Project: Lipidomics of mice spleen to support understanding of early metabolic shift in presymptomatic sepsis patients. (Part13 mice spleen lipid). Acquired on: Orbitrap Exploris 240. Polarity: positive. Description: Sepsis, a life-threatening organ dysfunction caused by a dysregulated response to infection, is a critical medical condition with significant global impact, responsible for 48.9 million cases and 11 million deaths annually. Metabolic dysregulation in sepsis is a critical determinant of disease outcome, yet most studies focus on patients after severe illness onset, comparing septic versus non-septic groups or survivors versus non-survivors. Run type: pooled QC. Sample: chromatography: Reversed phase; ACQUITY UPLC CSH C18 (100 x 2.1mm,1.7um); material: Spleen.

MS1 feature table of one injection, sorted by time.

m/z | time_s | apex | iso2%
790.536 | 628 | 3.0e6 | -
791.539 | 628 | 2.6e6 | -
250.076 | 628 | 2.2e6 | -
1051.298 | 628 | 2.0e6 | -
250.325 | 628 | 1.6e6 | -
1022.218 | 629 | 7.1e6 | -
371.101 | 629 | 4.6e6 | -
1024.215 | 629 | 3.2e6 | -
360.029 | 629 | 3.1e6 | -
249.826 | 629 | 2.5e6 | -
1000.074 | 629 | 2.3e6 | -
415.037 | 629 | 2.1e6 | -
249.568 | 629 | 1.6e6 | -
446.121 | 629 | 1.6e6 | -
1012.303 | 629 | 2.8e6 | -
445.120 | 629 | 2.6e6 | -
227.450 | 629 | 1.9e6 | -
249.818 | 629 | 1.8e6 | -
1001.177 | 630 | 6.2e6 | -
429.089 | 630 | 3.8e6 | -
249.577 | 630 | 3.2e6 | -
308.026 | 630 | 2.8e6 | -
1050.303 | 630 | 1.8e6 | -
266.999 | 630 | 1.3e6 | -
771.563 | 631 | 2.4e6 | -
812.615 | 631 | 2.2e6 | -
286.009 | 631 | 1.5e6 | -
223.064 | 631 | 1.5e6 | -
750.558 | 631 | 4.8e6 | -
998.465 | 631 | 4.7e6 | -
281.051 | 631 | 2.3e6 | -
1044.332 | 633 | 4.3e6 | -
1342.929 | 633 | 3.2e6 | -
748.585 | 633 | 3.2e6 | -
1014.305 | 633 | 2.1e6 | -
628.195 | 633 | 1.3e6 | -
924.270 | 634 | 3.1e6 | -
301.059 | 634 | 1.3e6 | -
876.266 | 634 | 1.2e6 | -
778.590 | 634 | 7.7e5 | -
